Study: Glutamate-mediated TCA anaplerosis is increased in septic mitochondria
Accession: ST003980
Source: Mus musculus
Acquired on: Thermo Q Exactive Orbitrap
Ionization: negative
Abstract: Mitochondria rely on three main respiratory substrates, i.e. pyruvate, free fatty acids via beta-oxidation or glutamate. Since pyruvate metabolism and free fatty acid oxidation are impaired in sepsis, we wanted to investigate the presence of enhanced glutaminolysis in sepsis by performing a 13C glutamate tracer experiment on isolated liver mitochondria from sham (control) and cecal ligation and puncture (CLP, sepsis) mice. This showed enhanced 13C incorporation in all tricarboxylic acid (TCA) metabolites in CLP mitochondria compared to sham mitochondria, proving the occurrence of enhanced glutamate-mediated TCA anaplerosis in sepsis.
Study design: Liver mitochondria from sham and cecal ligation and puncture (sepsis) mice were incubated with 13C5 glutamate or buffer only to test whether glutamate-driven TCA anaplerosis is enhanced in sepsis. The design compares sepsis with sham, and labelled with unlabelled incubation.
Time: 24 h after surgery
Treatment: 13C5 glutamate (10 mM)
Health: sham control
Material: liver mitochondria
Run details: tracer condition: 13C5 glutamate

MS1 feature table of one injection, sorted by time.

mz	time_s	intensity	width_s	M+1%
564.333	1956	6.8e5	35	29
335.221	1957	1.1e6	12	-
599.509	1957	3.4e5	11	-
411.277	1957	2.4e5	8	-
578.324	1957	2.2e5	20	-
585.493	1958	5.3e5	11	-
413.376	1958	2.4e5	11	-
862.593	1958	2.8e5	83	-
554.304	1958	2.5e5	43	-
457.403	1959	1.1e6	9	29
844.583	1961	3.0e5	26	56
578.372	1963	1.9e5	5	-
241.218	1964	3.4e6	10	17
406.309	1964	6.7e5	32	-
296.268	1965	1.9e5	13	-
355.298	1965	6.4e5	10	19
332.272	1965	2.8e5	13	-
446.359	1966	3.8e5	15	-
507.373	1966	2.9e5	33	34
455.424	1966	2.0e5	7	-
718.314	1966	2.0e5	27	-
530.468	1966	2.3e5	21	-
869.607	1967	2.2e5	174	-
295.265	1967	9.1e5	14	-
345.284	1968	2.1e6	26	19
205.160	1968	1.8e6	60	-
529.464	1968	5.7e5	26	-
463.330	1968	4.8e5	150	25
445.355	1969	1.7e6	28	-
605.465	1969	2.7e5	19	42
697.439	1969	2.6e5	32	47
331.268	1969	1.5e6	25	-
156.103	1970	7.9e5	7	8
369.277	1970	5.9e5	7	28
402.314	1971	1.5e6	5	25
214.072	1971	9.0e5	346	-
462.335	1971	4.7e5	5	22
863.562	1971	2.1e5	48	-
730.552	1973	2.6e5	6	-
773.593	1974	1.6e6	11	-
365.208	1974	4.1e5	8	-
395.222	1974	3.4e5	10	28
775.598	1974	2.7e5	11	-
283.236	1974	2.6e5	8	-
870.562	1974	8.3e5	7	53
81.810	1974	6.1e5	7	-
328.224	1974	2.3e5	10	-
255.213	1974	2.2e5	6	-
846.562	1975	2.8e6	7	55
677.456	1975	2.3e6	7	52
659.508	1975	1.9e6	11	45
72.833	1975	9.2e5	6	-
894.561	1975	8.4e5	7	55
72.832	1975	5.0e5	6	-
72.945	1975	4.1e5	5	-
325.516	1975	3.0e5	6	-
72.944	1975	2.2e5	6	-
425.232	1975	2.0e5	12	-
229.197	1975	1.9e5	8	-
604.463	1975	1.9e5	12	-
283.244	1976	3.3e6	7	21
673.524	1976	1.2e6	11	-
363.211	1976	1.1e6	7	27
774.596	1976	9.0e5	10	-
412.212	1976	3.6e5	9	25
328.964	1976	2.8e5	5	-
1029.791	1976	2.4e5	8	67
387.276	1977	6.2e5	10	22
491.241	1977	3.6e5	11	-
894.152	1977	1.9e5	85	-
674.527	1977	5.6e5	11	27
487.344	1977	2.4e5	11	-
487.413	1979	4.7e5	11	28
328.249	1979	2.7e5	9	-
327.255	1979	2.3e5	9	-
346.287	1979	2.1e5	3	-
526.296	1980	1.1e6	51	-
526.461	1980	2.0e5	10	-
357.281	1981	1.4e6	12	29
346.287	1981	2.0e5	3	-
323.221	1982	3.4e5	8	-
742.539	1983	2.9e5	94	-
303.234	1984	4.5e6	6	-
818.590	1984	2.1e6	185	-
817.577	1984	1.8e6	195	-
840.573	1984	1.3e6	190	-
844.604	1984	1.1e6	183	-
762.584	1984	9.9e5	174	-
868.604	1984	4.1e5	181	-
297.281	1984	3.9e5	12	24
789.611	1984	2.3e5	140	-
331.268	1985	1.4e6	8	-
346.287	1985	3.6e5	6	-
446.359	1985	3.1e5	9	-
336.328	1985	2.0e5	6	-
142.124	1985	1.9e5	3	-
311.297	1986	1.2e6	27	-
820.596	1986	2.9e5	182	-
309.223	1987	5.3e5	6	28
415.251	1987	4.2e5	6	24
469.403	1987	2.0e5	7	-
843.593	1988	7.4e5	194	-
437.248	1988	5.5e5	7	28
631.474	1988	4.5e5	6	37
447.277	1988	2.0e5	8	-
705.510	1989	3.2e6	6	52
303.224	1989	2.6e6	6	16
303.221	1989	9.0e5	6	26
304.778	1989	2.8e5	10	-
413.376	1989	2.2e5	10	-
388.212	1989	4.1e5	10	34
306.244	1989	3.9e5	3	-
301.700	1989	2.7e5	6	-
838.558	1990	4.8e5	178	-
304.246	1990	4.2e5	7	-
1005.792	1990	2.2e5	10	88
629.456	1990	2.7e6	7	41
822.563	1990	2.0e6	11	50
635.508	1990	2.0e6	9	41
75.810	1990	6.5e5	7	-
764.523	1990	5.1e5	77	-
707.517	1990	4.2e5	6	-
339.210	1990	3.9e5	8	-
790.559	1990	2.7e5	117	-
423.276	1990	2.3e5	7	-
681.510	1991	4.0e6	7	49
749.593	1991	2.1e6	10	52
649.524	1991	1.0e6	10	46
653.406	1991	6.1e5	13	53
396.219	1991	4.9e5	9	28
870.562	1991	4.6e5	7	56
112.052	1991	4.3e5	104	-
371.222	1991	3.5e5	9	-
815.562	1991	2.5e5	22	-
707.547	1991	2.4e5	9	56
792.574	1991	2.3e5	99	-
401.232	1991	2.0e5	9	-
285.223	1992	9.0e5	6	31
259.244	1992	7.1e5	9	21
467.241	1992	5.1e5	8	24
301.218	1992	4.3e5	11	-
527.299	1992	3.9e5	43	-
73.059	1992	4.9e5	6	-
441.324	1992	1.9e5	6	-
819.593	1993	1.0e6	191	-
740.523	1993	2.7e5	86	-
839.561	1993	2.7e5	172	-
73.059	1993	2.5e5	6	-
504.302	1993	1.9e5	18	-
399.276	1993	8.9e5	6	27
312.300	1993	2.8e5	27	-
357.206	1993	2.6e5	9	-
301.703	1993	2.3e5	6	-
749.531	1993	2.1e5	18	-
389.247	1994	2.4e6	10	24
751.600	1994	2.5e5	4	-
351.234	1994	2.4e5	7	-
396.350	1994	2.2e5	13	33
130.944	1994	2.2e5	17	-
941.652	1994	2.1e5	9	-
765.526	1994	2.0e5	81	-
628.364	1995	6.0e5	55	35
403.266	1995	2.2e5	11	41
722.513	1996	2.5e6	179	-
788.543	1996	3.2e5	185	-
724.518	1996	2.9e5	81	-
583.475	1996	4.4e6	5	41
213.079	1996	2.3e6	418	-
502.295	1996	2.2e6	28	-
605.456	1996	1.5e6	6	47
846.562	1997	5.9e5	15	57
893.152	1997	2.9e5	103	-
72.717	1997	2.4e5	6	-
282.242	1997	4.2e5	9	-
867.592	1997	3.1e5	177	-
812.543	1997	2.0e5	51	-
798.563	1998	2.2e6	9	-
362.240	1998	1.7e6	12	15
503.299	1998	6.1e5	26	-
981.793	1998	4.7e5	10	68
277.878	1998	3.7e5	11	-
70.393	1998	3.4e5	7	-
748.528	1998	3.1e5	83	-
438.360	1998	2.6e5	11	-
881.514	1998	2.4e5	17	-
663.459	1998	2.4e5	10	55
1039.803	1998	2.3e5	6	-
325.239	1998	2.3e5	10	-
771.517	1998	2.1e5	27	-
625.524	1999	1.5e6	11	42
1036.785	1999	5.2e5	7	60
766.539	1999	4.5e5	81	55
683.548	1999	2.7e5	11	48
581.457	2000	4.0e6	9	39
280.245	2000	6.9e5	8	-
280.226	2000	3.5e5	6	-
611.509	2000	2.4e6	10	43
799.567	2000	1.1e6	9	-
279.219	2000	7.8e5	5	-
443.241	2000	6.6e5	14	-
